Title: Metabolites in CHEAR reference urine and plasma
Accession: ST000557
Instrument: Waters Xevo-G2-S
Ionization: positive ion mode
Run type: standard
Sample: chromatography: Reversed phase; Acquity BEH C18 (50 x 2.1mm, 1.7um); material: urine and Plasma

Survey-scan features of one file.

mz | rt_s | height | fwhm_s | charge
217.104 | 399 | 5.3e2 | 8 | -
174.956 | 400 | 1.3e3 | 14 | -
225.913 | 400 | 7.1e2 | 24 | -
133.060 | 400 | 6.8e2 | 4 | -
556.255 | 401 | 6.7e2 | 21 | -
184.985 | 402 | 4.0e3 | 43 | -
186.981 | 402 | 1.6e3 | 11 | -
266.937 | 402 | 1.5e3 | 18 | -
125.980 | 402 | 1.3e3 | 8 | -
140.991 | 402 | 9.9e2 | 14 | -
258.883 | 402 | 8.6e2 | 9 | -
174.960 | 402 | 7.0e2 | 19 | -
146.977 | 402 | 5.9e2 | 8 | -
291.254 | 402 | 5.9e2 | 5 | -
306.885 | 402 | 5.8e2 | 12 | -
336.310 | 403 | 2.4e3 | 6 | -
171.149 | 403 | 9.0e2 | 11 | -
225.902 | 403 | 5.4e2 | 10 | -
380.335 | 404 | 3.6e3 | 8 | 1
111.519 | 404 | 1.1e3 | 56 | -
336.295 | 404 | 9.4e2 | 6 | -
401.300 | 404 | 7.2e2 | 5 | -
303.886 | 404 | 5.4e2 | 8 | -
335.277 | 404 | 5.3e2 | 5 | -
424.367 | 405 | 2.6e3 | 5 | -
401.287 | 405 | 1.2e3 | 6 | -
357.264 | 405 | 1.1e3 | 9 | -
445.315 | 405 | 8.4e2 | 7 | -
229.150 | 405 | 8.2e2 | 9 | -
140.999 | 405 | 7.2e2 | 11 | -
425.364 | 405 | 6.0e2 | 9 | -
172.955 | 405 | 5.8e2 | 27 | -
402.280 | 405 | 5.4e2 | 6 | -
102.033 | 406 | 4.0e3 | 114 | -
286.904 | 406 | 9.7e2 | 18 | -
468.385 | 406 | 8.0e2 | 10 | 1
795.556 | 406 | 6.6e2 | 6 | -
194.113 | 406 | 6.4e2 | 7 | -
144.990 | 406 | 6.3e2 | 6 | -
140.987 | 406 | 6.1e2 | 13 | -
280.096 | 406 | 5.9e2 | 14 | -
242.285 | 407 | 3.2e3 | 5 | -
122.546 | 407 | 2.6e3 | 26 | -
176.953 | 408 | 8.7e2 | 9 | -
122.542 | 409 | 1.7e3 | 18 | -
229.141 | 409 | 1.4e3 | 38 | -
336.305 | 409 | 1.2e3 | 7 | -
171.144 | 409 | 8.6e2 | 17 | -
112.520 | 409 | 6.9e2 | 11 | -
401.294 | 411 | 5.3e2 | 7 | -
141.962 | 412 | 7.6e2 | 5 | -
104.106 | 412 | 7.4e2 | 3 | -
194.117 | 412 | 5.6e2 | 19 | -
143.977 | 412 | 5.5e2 | 22 | -
365.138 | 413 | 3.2e3 | 7 | -
284.907 | 413 | 2.4e3 | 30 | -
286.886 | 413 | 8.1e2 | 9 | -
102.534 | 413 | 5.4e2 | 9 | -
388.213 | 414 | 6.0e3 | 8 | -
186.977 | 414 | 1.4e3 | 11 | -
158.001 | 414 | 7.5e2 | 6 | -
336.317 | 414 | 6.8e2 | 10 | -
313.243 | 414 | 5.7e2 | 10 | -
274.050 | 414 | 5.5e2 | 40 | -
332.331 | 416 | 4.8e3 | 9 | -
389.205 | 416 | 1.5e3 | 7 | 1
174.958 | 416 | 8.7e2 | 9 | -
225.911 | 416 | 6.4e2 | 8 | -
176.956 | 417 | 6.1e2 | 12 | -
131.532 | 418 | 3.3e3 | 34 | -
400.257 | 419 | 7.2e3 | 6 | -
445.311 | 419 | 1.7e3 | 5 | -
384.312 | 419 | 7.4e2 | 3 | -
141.957 | 419 | 5.9e2 | 6 | -
421.224 | 420 | 1.7e3 | 6 | -
428.338 | 420 | 6.0e2 | 5 | -
358.201 | 421 | 8.9e3 | 4 | 1
335.128 | 421 | 2.2e3 | 6 | -
313.142 | 422 | 1.9e3 | 7 | -
280.095 | 422 | 7.8e2 | 15 | -
664.465 | 422 | 5.9e2 | 9 | -
186.955 | 423 | 2.0e3 | 10 | -
556.263 | 423 | 7.8e2 | 18 | -
158.003 | 423 | 6.5e2 | 10 | -
284.896 | 424 | 8.6e2 | 10 | -
146.975 | 424 | 8.1e2 | 11 | -
284.205 | 424 | 6.4e2 | 10 | -
620.451 | 424 | 5.8e2 | 5 | -
301.145 | 424 | 5.6e2 | 4 | -
556.277 | 425 | 1.0e3 | 12 | -
225.915 | 425 | 7.6e2 | 9 | -
279.092 | 426 | 4.1e3 | 42 | -
158.963 | 426 | 2.0e3 | 14 | -
284.923 | 426 | 1.1e3 | 7 | -
321.170 | 426 | 9.8e2 | 6 | -
110.023 | 426 | 6.4e2 | 8 | -
133.068 | 426 | 6.0e2 | 18 | -
181.985 | 426 | 5.8e2 | 9 | -
142.993 | 426 | 5.6e2 | 26 | -
258.881 | 427 | 5.4e2 | 20 | -
